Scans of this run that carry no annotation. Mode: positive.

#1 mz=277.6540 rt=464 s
(60.0443, 17) (62.9281, 45) (64.9264, 21) (67.0533, 35) (69.0691, 41)
(70.0648, 17) (71.0485, 30) (71.0848, 46) (73.0280, 26) (77.0382, 19)
(79.0534, 16) (81.0688, 30) (83.0849, 33) (85.1004, 21) (87.0430, 26)
(89.0593, 100) (91.0534, 23) (93.0694, 18) (95.0847, 36) (97.1004, 17)
(105.0688, 14) (107.0851, 13) (109.1001, 25) (121.0991, 14) (123.0796, 16)
(123.1155, 13) (133.0859, 21) (197.0793, 21)

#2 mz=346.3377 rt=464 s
(60.0443, 16) (62.9285, 43) (64.9266, 15) (67.0536, 37) (69.0692, 42)
(70.0648, 28) (71.0485, 25) (71.0850, 39) (73.0277, 25) (77.0381, 22)
(79.0534, 17) (81.0690, 41) (83.0847, 30) (85.1005, 23) (87.0433, 25)
(89.0590, 100) (91.0536, 22) (93.0687, 13) (95.0847, 40) (97.0644, 13)
(97.1001, 16) (107.0846, 16) (109.0995, 28) (121.0997, 13) (133.0856, 22)
(184.0730, 13) (197.0791, 17) (283.2622, 30)

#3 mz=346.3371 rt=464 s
(60.0444, 13) (62.9285, 49) (64.9263, 18) (67.0536, 49) (69.0695, 38)
(70.0656, 25) (71.0482, 33) (71.0847, 49) (73.0282, 22) (77.0378, 26)
(79.0536, 19) (81.0694, 44) (83.0852, 26) (85.1005, 23) (87.0440, 18)
(89.0591, 100) (91.0539, 21) (93.0689, 15) (95.0849, 44) (97.0646, 15)
(97.1002, 19) (105.0691, 13) (107.0846, 14) (109.0999, 25) (123.0810, 21)
(133.0857, 24) (197.0797, 16) (283.2620, 31)

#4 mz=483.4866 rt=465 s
(60.0439, 17) (60.0801, 18) (62.9284, 55) (64.9266, 23) (67.0536, 46)
(69.0692, 38) (70.0648, 24) (71.0484, 35) (71.0847, 50) (73.0274, 23)
(77.0381, 21) (79.0531, 17) (81.0688, 43) (83.0850, 29) (85.1009, 18)
(87.0437, 24) (88.0747, 14) (89.0591, 100) (91.0531, 19) (93.0691, 19)
(95.0846, 39) (97.0999, 19) (107.0849, 20) (109.1001, 26) (133.0849, 21)
(184.0718, 15) (197.0788, 13) (283.2622, 28)

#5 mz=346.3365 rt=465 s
(62.9283, 59) (64.9266, 23) (67.0533, 38) (69.0693, 38) (70.0652, 29)
(71.0482, 22) (71.0847, 49) (73.0282, 23) (77.0380, 23) (79.0538, 20)
(81.0692, 38) (83.0845, 28) (85.1004, 30) (87.0434, 31) (88.0746, 17)
(89.0590, 100) (91.0536, 23) (93.0690, 25) (95.0845, 43) (97.0649, 17)
(97.1003, 17) (107.0848, 16) (109.1001, 23) (123.0794, 14) (123.1159, 14)
(133.0851, 27) (135.1149, 14) (283.2611, 27)

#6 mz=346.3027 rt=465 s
(60.0379, 14) (60.0738, 11) (62.9221, 48) (64.9202, 21) (65.0311, 11)
(67.0469, 38) (69.0626, 47) (70.0575, 26) (71.0416, 27) (71.0781, 42)
(73.0203, 17) (77.0306, 20) (79.0453, 19) (81.0608, 32) (83.0765, 25)
(85.0923, 22) (87.0347, 28) (89.0502, 100) (91.0447, 20) (93.0602, 18)
(95.0754, 34) (97.0902, 17) (109.0891, 24) (121.0884, 13) (133.0726, 21)
(282.2496, 12) (283.2340, 25) (309.2464, 11)

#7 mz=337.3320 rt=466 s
(60.0441, 17) (62.9287, 41) (64.9271, 19) (67.0533, 36) (69.0692, 32)
(70.0651, 23) (71.0481, 25) (71.0849, 52) (73.0278, 19) (77.0379, 19)
(79.0537, 21) (81.0690, 39) (83.0848, 29) (85.1008, 18) (87.0433, 23)
(88.0741, 12) (89.0589, 100) (91.0537, 27) (95.0845, 37) (97.1000, 24)
(101.0587, 13) (107.0841, 14) (109.1006, 22) (121.0999, 15) (133.0855, 23)
(184.0717, 12) (283.2617, 24) (311.2919, 14)

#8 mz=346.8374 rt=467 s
(60.0438, 15) (62.9285, 60) (64.9263, 21) (67.0537, 44) (69.0693, 36)
(70.0648, 24) (71.0491, 25) (71.0851, 48) (73.0285, 19) (73.0642, 13)
(77.0376, 23) (79.0536, 25) (81.0689, 37) (83.0848, 30) (85.1004, 26)
(87.0428, 20) (88.0753, 16) (89.0590, 100) (91.0538, 21) (93.0685, 27)
(95.0843, 41) (97.1001, 18) (107.0846, 18) (109.1005, 24) (121.0996, 14)
(133.0853, 22) (184.0720, 13) (283.2618, 32)

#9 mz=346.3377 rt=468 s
(60.0440, 16) (60.0808, 12) (62.9284, 51) (64.9266, 20) (65.0380, 12)
(67.0536, 37) (69.0691, 38) (70.0645, 26) (71.0484, 25) (71.0847, 38)
(73.0276, 15) (77.0377, 20) (79.0530, 14) (81.0693, 30) (83.0850, 23)
(85.1003, 24) (87.0429, 24) (88.0758, 12) (89.0591, 100) (91.0534, 22)
(93.0694, 20) (95.0842, 38) (97.1004, 13) (107.0846, 15) (109.0997, 19)
(133.0858, 23) (184.0724, 12) (283.2617, 23)

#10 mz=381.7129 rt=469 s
(60.0445, 14) (62.9283, 56) (64.9262, 27) (67.0537, 40) (69.0692, 33)
(70.0648, 28) (71.0482, 22) (71.0848, 47) (73.0282, 22) (77.0378, 26)
(79.0536, 29) (81.0694, 41) (83.0848, 27) (85.1005, 23) (87.0431, 26)
(88.0753, 22) (89.0588, 100) (91.0536, 24) (93.0693, 23) (95.0848, 47)
(97.0644, 17) (97.1000, 18) (107.0840, 17) (109.1003, 26) (133.0849, 28)
(184.0718, 19) (282.2783, 13) (283.2621, 38)

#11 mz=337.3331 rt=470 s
(60.0442, 17) (62.9284, 49) (64.9263, 18) (67.0534, 31) (69.0690, 33)
(70.0649, 26) (71.0486, 24) (71.0850, 42) (73.0281, 22) (77.0380, 18)
(79.0535, 16) (81.0693, 38) (83.0849, 26) (85.1004, 18) (87.0435, 17)
(88.0743, 12) (89.0593, 100) (91.0530, 18) (93.0692, 16) (95.0846, 33)
(97.0648, 12) (97.1006, 16) (107.0837, 13) (109.1005, 27) (121.1001, 12)
(133.0858, 18) (283.2619, 24) (309.2779, 11)

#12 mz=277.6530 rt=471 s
(60.0446, 13) (62.9285, 54) (64.9267, 25) (67.0537, 37) (69.0693, 41)
(70.0649, 21) (71.0484, 22) (71.0848, 31) (73.0274, 15) (77.0375, 22)
(79.0541, 24) (81.0693, 32) (83.0849, 24) (85.1005, 26) (87.0436, 23)
(89.0591, 100) (91.0538, 18) (93.0691, 18) (95.0848, 30) (97.0653, 13)
(105.0686, 17) (107.0852, 17) (109.1003, 19) (119.0847, 12) (121.0997, 12)
(123.0789, 12) (133.0853, 18) (184.0714, 14)

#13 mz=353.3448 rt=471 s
(60.0446, 16) (62.9283, 51) (64.9265, 30) (67.0531, 42) (69.0693, 38)
(70.0647, 24) (71.0487, 28) (71.0848, 51) (73.0279, 22) (73.0650, 12)
(77.0384, 26) (79.0539, 17) (81.0691, 31) (83.0847, 30) (85.1007, 23)
(87.0430, 23) (88.0752, 15) (89.0592, 100) (91.0537, 23) (93.0694, 24)
(95.0848, 36) (97.0645, 12) (97.1005, 15) (107.0845, 15) (109.1000, 28)
(133.0867, 17) (283.2624, 26) (309.2773, 12)

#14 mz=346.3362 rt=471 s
(60.0442, 18) (62.9285, 52) (64.9267, 21) (65.0379, 13) (67.0538, 39)
(69.0691, 31) (70.0649, 33) (71.0486, 26) (71.0849, 38) (73.0276, 20)
(77.0373, 22) (79.0537, 18) (81.0689, 37) (83.0846, 29) (85.1002, 18)
(87.0435, 18) (88.0756, 15) (89.0589, 100) (91.0531, 28) (93.0687, 17)
(95.0849, 36) (97.0633, 14) (107.0838, 18) (109.1003, 25) (121.1005, 13)
(133.0884, 18) (184.0722, 17) (283.2616, 33)

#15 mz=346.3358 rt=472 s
(60.0443, 14) (62.9286, 60) (64.9263, 21) (65.0379, 13) (67.0535, 39)
(69.0692, 42) (70.0646, 26) (71.0485, 22) (71.0846, 42) (73.0282, 22)
(77.0377, 22) (79.0533, 17) (81.0691, 36) (83.0851, 27) (85.1005, 26)
(87.0433, 23) (88.0746, 15) (89.0590, 100) (91.0532, 23) (93.0693, 20)
(95.0851, 44) (97.1004, 15) (107.0841, 15) (109.1001, 27) (121.0989, 16)
(133.0871, 19) (283.2622, 27) (309.2766, 13)

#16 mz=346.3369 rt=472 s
(60.0437, 20) (60.0807, 16) (62.9285, 55) (64.9265, 22) (67.0537, 42)
(69.0692, 43) (70.0650, 23) (71.0486, 25) (71.0850, 50) (73.0278, 23)
(73.0639, 12) (77.0377, 25) (79.0535, 25) (81.0690, 35) (83.0846, 21)
(85.1006, 23) (87.0433, 23) (89.0590, 100) (91.0535, 21) (93.0689, 24)
(95.0845, 35) (97.1008, 17) (101.0589, 12) (107.0840, 17) (109.0998, 33)
(121.1000, 18) (133.0862, 26) (283.2616, 29)

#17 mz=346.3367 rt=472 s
(60.0438, 22) (62.9285, 50) (64.9261, 22) (67.0538, 34) (69.0693, 39)
(70.0649, 26) (71.0486, 24) (71.0851, 51) (73.0279, 26) (77.0378, 21)
(79.0537, 26) (81.0690, 43) (83.0848, 32) (85.1003, 20) (87.0434, 21)
(89.0591, 100) (91.0533, 24) (93.0695, 14) (95.0848, 33) (97.1009, 13)
(107.0846, 12) (109.1000, 17) (121.1004, 14) (123.0804, 11) (123.1154, 13)
(133.0861, 21) (184.0728, 12) (283.2621, 26)

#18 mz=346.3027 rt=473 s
(60.0384, 23) (62.9224, 57) (64.9204, 26) (67.0473, 43) (69.0628, 43)
(70.0579, 29) (71.0421, 23) (71.0781, 50) (73.0211, 26) (77.0307, 27)
(79.0459, 26) (81.0618, 39) (83.0765, 29) (85.0920, 27) (87.0349, 29)
(89.0507, 100) (91.0452, 28) (93.0605, 19) (95.0755, 34) (97.0904, 20)
(101.0495, 12) (107.0743, 20) (109.0894, 26) (121.0881, 13) (123.0685, 13)
(133.0724, 25) (184.0548, 14) (283.2353, 37)

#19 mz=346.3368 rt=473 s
(60.0443, 14) (62.9285, 49) (64.9264, 19) (67.0536, 33) (69.0691, 31)
(70.0646, 22) (71.0482, 23) (71.0851, 41) (73.0279, 22) (73.0654, 13)
(77.0375, 20) (79.0532, 15) (81.0693, 36) (83.0853, 25) (85.1002, 18)
(87.0436, 19) (88.0751, 11) (89.0591, 100) (91.0539, 15) (93.0691, 16)
(95.0844, 34) (107.0838, 16) (109.1000, 22) (119.0843, 13) (121.0994, 15)
(123.1152, 11) (133.0843, 18) (283.2609, 26)

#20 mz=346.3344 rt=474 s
(60.0441, 16) (62.9283, 55) (64.9265, 29) (65.0378, 18) (67.0541, 39)
(69.0693, 42) (70.0642, 27) (71.0479, 26) (71.0851, 45) (73.0277, 25)
(73.0639, 15) (77.0384, 28) (79.0531, 18) (81.0691, 35) (83.0849, 26)
(85.1004, 20) (87.0438, 23) (89.0590, 100) (91.0534, 22) (93.0693, 17)
(95.0850, 36) (107.0834, 16) (109.1009, 25) (123.0803, 14) (133.0856, 23)
(135.1147, 13) (184.0725, 14) (283.2619, 31)

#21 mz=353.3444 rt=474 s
(60.0446, 19) (60.0804, 14) (62.9285, 53) (64.9263, 26) (67.0538, 40)
(69.0694, 35) (70.0647, 26) (71.0485, 22) (71.0849, 44) (73.0281, 19)
(73.0643, 14) (77.0378, 17) (79.0535, 18) (81.0694, 35) (83.0849, 26)
(85.1006, 19) (87.0432, 22) (89.0592, 100) (91.0532, 21) (93.0689, 22)
(95.0844, 37) (97.1006, 16) (107.0846, 16) (109.0997, 32) (121.1008, 19)
(133.0847, 20) (184.0716, 12) (283.2625, 26)

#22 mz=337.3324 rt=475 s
(60.0443, 18) (62.9284, 60) (64.9266, 27) (67.0539, 45) (69.0693, 43)
(70.0646, 29) (71.0485, 30) (71.0846, 48) (73.0276, 22) (77.0383, 32)
(79.0532, 21) (81.0695, 37) (83.0850, 32) (85.1005, 23) (87.0435, 17)
(88.0750, 14) (89.0589, 100) (91.0531, 22) (93.0683, 15) (95.0844, 40)
(97.1012, 19) (105.0694, 15) (107.0845, 16) (109.1002, 28) (123.0800, 22)
(133.0851, 17) (184.0722, 14) (283.2631, 31)

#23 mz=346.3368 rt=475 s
(60.0451, 14) (62.9285, 60) (64.9265, 22) (67.0535, 42) (69.0695, 42)
(70.0651, 26) (71.0481, 23) (71.0850, 53) (73.0274, 19) (73.0641, 16)
(77.0381, 31) (79.0532, 25) (81.0690, 35) (83.0845, 26) (85.1002, 27)
(87.0434, 28) (89.0589, 100) (91.0542, 24) (93.0687, 17) (95.0849, 38)
(97.0646, 13) (97.1002, 20) (105.0684, 13) (107.0848, 20) (109.0999, 24)
(121.0995, 21) (133.0846, 23) (283.2619, 28)

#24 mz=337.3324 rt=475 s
(60.0443, 16) (62.9282, 50) (64.9264, 22) (67.0533, 35) (69.0695, 37)
(70.0644, 34) (71.0484, 24) (71.0847, 42) (73.0279, 15) (77.0378, 22)
(79.0530, 15) (81.0688, 36) (83.0846, 32) (85.1002, 22) (87.0432, 20)
(88.0752, 13) (89.0592, 100) (91.0533, 16) (93.0688, 18) (95.0847, 37)
(97.0642, 15) (97.1004, 20) (107.0841, 17) (109.1003, 22) (121.1003, 14)
(133.0850, 21) (282.2785, 11) (283.2628, 26)

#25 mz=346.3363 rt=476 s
(60.0804, 17) (62.9284, 59) (64.9266, 27) (67.0534, 39) (69.0695, 36)
(70.0649, 31) (71.0484, 30) (71.0845, 45) (73.0276, 21) (77.0382, 27)
(79.0534, 23) (81.0689, 31) (83.0851, 26) (85.1001, 20) (87.0437, 27)
(88.0750, 17) (89.0591, 100) (91.0537, 22) (93.0685, 18) (95.0847, 49)
(107.0840, 14) (109.1003, 32) (121.0997, 15) (123.0792, 17) (133.0865, 28)
(184.0711, 16) (283.2627, 29) (309.2769, 13)

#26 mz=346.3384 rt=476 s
(62.9282, 53) (64.9269, 26) (67.0536, 45) (69.0693, 38) (70.0647, 27)
(71.0484, 27) (71.0851, 45) (73.0274, 20) (77.0378, 27) (79.0532, 18)
(81.0691, 39) (83.0848, 25) (85.1000, 23) (87.0438, 27) (88.0757, 14)
(89.0590, 100) (91.0531, 22) (93.0693, 20) (95.0848, 30) (97.1004, 16)
(101.0589, 14) (105.0691, 12) (107.0842, 17) (109.1005, 24) (121.0997, 13)
(123.0800, 13) (133.0850, 16) (283.2619, 31)

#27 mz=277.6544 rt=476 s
(60.0437, 17) (62.9284, 55) (64.9270, 28) (67.0536, 49) (69.0690, 38)
(70.0648, 35) (71.0483, 23) (71.0847, 46) (73.0282, 20) (73.0643, 13)
(77.0382, 27) (79.0532, 24) (81.0691, 43) (83.0847, 30) (85.1005, 27)
(87.0434, 27) (88.0754, 13) (89.0590, 100) (91.0535, 20) (93.0689, 19)
(95.0844, 42) (97.0640, 13) (97.1003, 13) (107.0839, 23) (109.0998, 27)
(121.0996, 17) (123.0796, 14) (133.0851, 24)

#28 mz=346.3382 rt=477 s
(62.9285, 68) (64.9265, 33) (65.0374, 15) (67.0537, 54) (69.0692, 44)
(70.0650, 29) (71.0489, 25) (71.0850, 62) (73.0277, 22) (77.0377, 29)
(79.0537, 29) (81.0694, 43) (83.0848, 25) (85.1000, 21) (87.0430, 24)
(89.0590, 100) (91.0541, 20) (93.0690, 25) (95.0842, 50) (97.1009, 16)
(101.0589, 15) (107.0841, 18) (109.0997, 35) (119.0847, 16) (123.0789, 16)
(133.0865, 22) (184.0725, 15) (283.2620, 32)

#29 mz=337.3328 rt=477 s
(60.0460, 14) (62.9283, 51) (64.9264, 25) (67.0540, 30) (69.0695, 40)
(70.0647, 20) (71.0481, 23) (71.0851, 44) (73.0277, 23) (77.0384, 19)
(79.0541, 17) (81.0691, 33) (83.0853, 27) (85.1003, 17) (87.0432, 22)
(88.0748, 15) (89.0588, 100) (91.0538, 21) (93.0686, 17) (95.0849, 40)
(97.1006, 17) (107.0840, 20) (109.0998, 27) (121.1000, 15) (123.0795, 12)
(133.0848, 27) (264.2665, 13) (283.2614, 29)

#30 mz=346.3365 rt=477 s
(60.0802, 13) (62.9284, 69) (64.9266, 22) (67.0537, 54) (69.0693, 43)
(70.0646, 33) (71.0484, 34) (71.0850, 47) (73.0277, 29) (77.0379, 29)
(79.0538, 19) (81.0689, 40) (83.0845, 36) (85.1012, 25) (87.0436, 22)
(89.0589, 100) (91.0530, 20) (93.0681, 14) (95.0845, 40) (97.1001, 14)
(107.0843, 14) (109.0998, 30) (121.0996, 14) (123.0801, 16) (133.0858, 23)
(184.0718, 13) (283.2620, 26) (309.2761, 13)

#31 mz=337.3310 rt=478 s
(60.0434, 20) (62.9283, 61) (64.9268, 27) (67.0537, 31) (69.0693, 41)
(70.0650, 25) (71.0488, 30) (71.0850, 43) (73.0277, 22) (77.0375, 23)
(79.0542, 22) (81.0693, 40) (83.0851, 28) (85.1007, 25) (87.0431, 20)
(89.0594, 100) (91.0533, 30) (93.0685, 15) (95.0846, 36) (97.0642, 15)
(97.1001, 18) (107.0849, 20) (109.0996, 24) (121.0995, 15) (123.1162, 13)
(133.0866, 21) (184.0728, 15) (283.2615, 25)

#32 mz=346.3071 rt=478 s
(60.0388, 16) (60.0751, 13) (62.9230, 49) (64.9202, 24) (67.0474, 49)
(69.0630, 44) (70.0582, 24) (71.0418, 25) (71.0788, 50) (73.0216, 18)
(77.0311, 20) (79.0464, 20) (81.0619, 45) (83.0776, 25) (85.0929, 16)
(87.0359, 29) (88.0671, 15) (89.0511, 100) (91.0455, 27) (93.0603, 17)
(95.0763, 38) (97.0550, 15) (97.0918, 18) (105.0590, 16) (107.0752, 15)
(109.0908, 20) (133.0736, 24) (283.2368, 29)

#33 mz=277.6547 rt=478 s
(60.0452, 13) (62.9285, 53) (64.9265, 21) (67.0535, 34) (69.0693, 39)
(70.0650, 22) (71.0485, 23) (71.0851, 47) (73.0278, 23) (77.0385, 23)
(79.0535, 21) (81.0692, 32) (83.0847, 28) (85.1001, 20) (87.0434, 25)
(88.0753, 14) (89.0589, 100) (91.0533, 28) (93.0685, 19) (95.0848, 36)
(97.0640, 12) (97.1009, 14) (105.0696, 14) (107.0846, 14) (109.0998, 17)
(121.1003, 16) (123.0800, 12) (133.0864, 26)

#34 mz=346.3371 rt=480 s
(60.0444, 14) (60.0806, 13) (62.9283, 47) (64.9267, 25) (67.0538, 37)
(69.0694, 33) (70.0647, 21) (71.0481, 23) (71.0849, 43) (73.0275, 20)
(77.0377, 22) (79.0536, 17) (81.0692, 36) (83.0848, 24) (85.0998, 14)
(87.0433, 22) (88.0751, 15) (89.0592, 100) (91.0536, 22) (93.0691, 16)
(95.0848, 36) (97.1006, 15) (105.0685, 16) (109.1007, 26) (121.0999, 13)
(133.0843, 19) (184.0721, 14) (283.2625, 24)

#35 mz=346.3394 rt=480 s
(60.0804, 14) (62.9283, 62) (64.9264, 29) (67.0537, 37) (69.0692, 45)
(70.0648, 27) (71.0485, 19) (71.0846, 51) (73.0279, 26) (77.0376, 24)
(79.0537, 22) (81.0692, 43) (83.0853, 29) (85.1006, 23) (87.0434, 28)
(88.0748, 15) (89.0590, 100) (91.0537, 20) (93.0693, 19) (95.0850, 41)
(97.1002, 19) (101.0596, 17) (107.0847, 17) (109.1005, 26) (121.0992, 16)
(123.0799, 14) (133.0860, 21) (283.2621, 24)

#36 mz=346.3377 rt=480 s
(62.9282, 71) (64.9264, 32) (65.0376, 16) (67.0538, 47) (69.0695, 50)
(70.0648, 37) (71.0488, 22) (71.0853, 52) (73.0276, 27) (77.0381, 29)
(79.0536, 25) (81.0691, 54) (83.0848, 33) (85.1006, 21) (87.0435, 31)
(88.0753, 17) (89.0588, 100) (91.0534, 31) (93.0694, 23) (95.0845, 45)
(97.1006, 21) (107.0847, 20) (109.1004, 23) (121.0987, 15) (123.0798, 20)
(133.0851, 23) (184.0720, 18) (283.2619, 30)

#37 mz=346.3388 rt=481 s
(60.0448, 17) (62.9284, 73) (64.9265, 24) (67.0534, 50) (69.0692, 52)
(70.0649, 31) (71.0491, 27) (71.0852, 44) (73.0275, 23) (73.0466, 15)
(77.0377, 28) (79.0536, 24) (81.0690, 52) (83.0847, 35) (85.1003, 35)
(87.0430, 33) (89.0593, 100) (91.0539, 29) (93.0690, 23) (95.0846, 48)
(97.0637, 20) (97.1006, 19) (107.0844, 16) (109.1002, 36) (121.1000, 14)
(133.0862, 26) (264.2669, 15) (283.2621, 27)

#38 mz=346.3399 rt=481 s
(60.0444, 14) (62.9283, 59) (64.9266, 25) (67.0537, 36) (69.0696, 52)
(70.0644, 27) (71.0487, 23) (71.0847, 43) (73.0281, 20) (73.0459, 15)
(77.0377, 37) (79.0537, 25) (81.0691, 44) (83.0849, 25) (85.1002, 23)
(87.0434, 29) (88.0748, 15) (89.0590, 100) (91.0537, 21) (93.0691, 16)
(95.0849, 50) (97.1006, 19) (105.0691, 13) (107.0845, 17) (109.1008, 19)
(133.0880, 21) (184.0724, 14) (283.2622, 26)

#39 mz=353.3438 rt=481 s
(60.0439, 20) (62.9286, 60) (64.9262, 26) (67.0535, 43) (69.0694, 43)
(70.0647, 20) (71.0487, 26) (71.0849, 43) (73.0282, 23) (77.0382, 19)
(79.0533, 28) (81.0689, 39) (83.0851, 24) (85.1001, 24) (87.0432, 23)
(88.0747, 14) (89.0589, 100) (91.0539, 24) (93.0692, 22) (95.0848, 40)
(105.0695, 13) (109.1002, 24) (121.0992, 14) (123.0794, 13) (133.0861, 21)
(184.0719, 15) (264.2674, 14) (283.2615, 26)

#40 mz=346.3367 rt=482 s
(60.0445, 36) (62.9287, 61) (64.9266, 28) (67.0537, 49) (69.0694, 43)
(70.0645, 27) (71.0480, 25) (71.0851, 59) (73.0279, 20) (73.0459, 14)
(77.0379, 24) (79.0540, 21) (81.0691, 30) (83.0850, 28) (85.1005, 24)
(87.0435, 17) (88.0754, 14) (89.0591, 100) (91.0529, 19) (93.0696, 19)
(95.0845, 29) (97.0638, 12) (97.1001, 16) (109.0996, 25) (123.0803, 15)
(133.0863, 22) (184.0722, 15) (283.2615, 28)

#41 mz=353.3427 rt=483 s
(60.0440, 48) (62.9282, 65) (64.9262, 24) (67.0536, 41) (69.0690, 41)
(70.0648, 25) (71.0486, 24) (71.0848, 48) (73.0277, 18) (77.0379, 30)
(79.0531, 20) (81.0689, 42) (83.0844, 30) (85.1003, 17) (87.0431, 30)
(89.0594, 100) (91.0534, 23) (93.0686, 16) (95.0846, 40) (97.1006, 16)
(105.0692, 12) (107.0844, 14) (109.1001, 20) (121.1000, 18) (133.0863, 27)
(184.0727, 14) (283.2626, 18) (311.2930, 13)

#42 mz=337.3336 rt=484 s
(60.0441, 66) (62.9284, 53) (64.9264, 25) (67.0534, 41) (69.0696, 44)
(70.0650, 23) (71.0482, 24) (71.0851, 49) (73.0275, 18) (77.0381, 26)
(79.0539, 22) (81.0691, 29) (83.0491, 13) (83.0845, 28) (85.1005, 24)
(87.0434, 23) (88.0744, 15) (89.0591, 100) (91.0534, 22) (93.0690, 17)
(95.0844, 37) (97.1007, 14) (109.0999, 24) (119.0843, 12) (123.0798, 17)
(133.0846, 21) (184.0719, 14) (283.2628, 26)

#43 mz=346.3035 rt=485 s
(60.0381, 71) (62.9222, 70) (64.9202, 23) (67.0474, 37) (69.0628, 42)
(70.0578, 35) (71.0418, 28) (71.0778, 49) (73.0211, 16) (77.0307, 31)
(79.0452, 20) (80.0419, 14) (81.0614, 47) (83.0767, 25) (85.0924, 20)
(87.0350, 25) (88.0670, 14) (89.0505, 100) (91.0446, 26) (93.0598, 20)
(95.0755, 32) (97.0911, 16) (107.0736, 17) (109.0892, 21) (133.0718, 23)
(133.0867, 14) (184.0559, 16) (283.2357, 28)

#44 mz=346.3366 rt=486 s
(60.0439, 58) (62.9284, 63) (64.9264, 24) (65.0379, 15) (67.0536, 40)
(69.0691, 41) (70.0651, 27) (71.0489, 32) (71.0847, 44) (73.0278, 17)
(77.0382, 30) (79.0538, 19) (81.0693, 41) (83.0847, 29) (85.1004, 21)
(87.0430, 22) (88.0752, 16) (89.0591, 100) (91.0536, 21) (93.0692, 19)
(95.0850, 38) (97.0999, 17) (107.0844, 13) (109.0999, 23) (119.0848, 13)
(121.1002, 14) (133.0842, 22) (283.2620, 19)

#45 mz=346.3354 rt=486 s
(60.0438, 69) (60.0802, 16) (62.9283, 66) (64.9265, 33) (67.0533, 44)
(69.0696, 51) (70.0650, 35) (71.0487, 30) (71.0849, 55) (73.0283, 27)
(77.0376, 35) (79.0530, 24) (81.0686, 45) (83.0846, 32) (85.1004, 23)
(87.0431, 24) (89.0589, 100) (91.0533, 29) (93.0690, 21) (95.0847, 45)
(97.0640, 14) (97.1004, 20) (107.0839, 20) (109.1003, 26) (121.0998, 15)
(123.1152, 14) (133.0861, 24) (283.2611, 28)

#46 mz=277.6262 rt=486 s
(60.0381, 47) (62.9223, 48) (64.9197, 22) (65.0314, 13) (67.0470, 38)
(69.0625, 41) (70.0576, 25) (71.0413, 25) (71.0783, 47) (73.0206, 18)
(77.0307, 21) (79.0458, 25) (81.0614, 39) (83.0765, 24) (85.0919, 17)
(87.0349, 20) (88.0662, 16) (89.0505, 100) (91.0441, 23) (95.0752, 40)
(97.0908, 14) (101.0490, 12) (105.0587, 14) (107.0729, 14) (109.0891, 25)
(121.0879, 12) (133.0714, 19) (184.0533, 15)

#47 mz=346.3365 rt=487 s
(60.0441, 52) (62.9284, 63) (64.9265, 29) (67.0535, 49) (69.0694, 41)
(70.0646, 29) (71.0486, 30) (71.0850, 42) (73.0279, 20) (77.0380, 23)
(79.0530, 20) (81.0696, 41) (83.0845, 34) (85.1007, 21) (87.0434, 39)
(88.0748, 16) (89.0588, 100) (91.0536, 25) (93.0689, 19) (95.0843, 43)
(97.1002, 24) (101.0590, 14) (107.0851, 19) (109.1003, 25) (133.0859, 33)
(184.0725, 17) (264.2673, 17) (283.2617, 25)

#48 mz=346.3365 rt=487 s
(60.0438, 37) (62.9285, 62) (64.9263, 29) (67.0535, 41) (69.0693, 35)
(70.0645, 26) (71.0486, 27) (71.0851, 51) (73.0276, 22) (77.0382, 28)
(79.0533, 18) (81.0693, 42) (83.0850, 34) (85.1007, 28) (87.0435, 26)
(88.0751, 14) (89.0591, 100) (91.0541, 25) (93.0690, 20) (95.0847, 39)
(97.0643, 16) (97.1003, 26) (107.0847, 16) (109.0996, 22) (123.0793, 14)
(133.0854, 20) (184.0717, 16) (283.2621, 27)

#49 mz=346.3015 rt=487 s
(60.0378, 37) (60.0746, 15) (62.9223, 72) (64.9204, 27) (67.0472, 46)
(69.0626, 43) (70.0576, 34) (71.0413, 36) (71.0780, 58) (73.0208, 31)
(77.0302, 29) (79.0460, 29) (81.0609, 39) (83.0771, 29) (85.0922, 23)
(87.0347, 28) (89.0502, 100) (91.0443, 26) (95.0754, 45) (97.0906, 23)
(101.0499, 15) (105.0588, 16) (107.0736, 16) (109.0894, 27) (121.0885, 14)
(133.0710, 28) (133.0845, 15) (283.2341, 29)

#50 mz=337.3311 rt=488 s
(60.0440, 33) (60.0804, 13) (62.9283, 66) (64.9265, 29) (65.0383, 13)
(67.0538, 54) (69.0695, 41) (70.0651, 33) (71.0485, 26) (71.0851, 51)
(73.0277, 23) (77.0380, 30) (79.0538, 25) (81.0694, 40) (83.0846, 27)
(85.1006, 23) (87.0440, 27) (88.0744, 15) (89.0590, 100) (91.0538, 23)
(93.0688, 22) (95.0846, 44) (97.1005, 20) (107.0843, 15) (109.0999, 25)
(121.1000, 15) (133.0863, 24) (283.2613, 19)

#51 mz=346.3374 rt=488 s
(60.0445, 25) (62.9284, 57) (64.9265, 31) (67.0537, 38) (69.0695, 34)
(70.0647, 28) (71.0490, 26) (71.0849, 44) (73.0271, 19) (77.0379, 22)
(79.0535, 25) (81.0692, 43) (83.0846, 27) (85.1003, 28) (87.0435, 21)
(88.0750, 15) (89.0590, 100) (91.0532, 26) (93.0684, 22) (95.0849, 37)
(97.0996, 17) (107.0846, 18) (109.1006, 26) (123.1157, 15) (133.0858, 23)
(184.0714, 14) (264.2680, 13) (283.2614, 22)

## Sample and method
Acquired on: 6540 Q-TOF LC/MS
Preparation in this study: Purified toxin standards analysed by reverse-phase LC-MS/MS on an Agilent 6540 Q-TOF.
Sample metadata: run type: standard; material: azaspiracid AZA-33
Study: MetaboLights MTBLS599 - GNPS Marine toxins spectral database for dereplication purpose
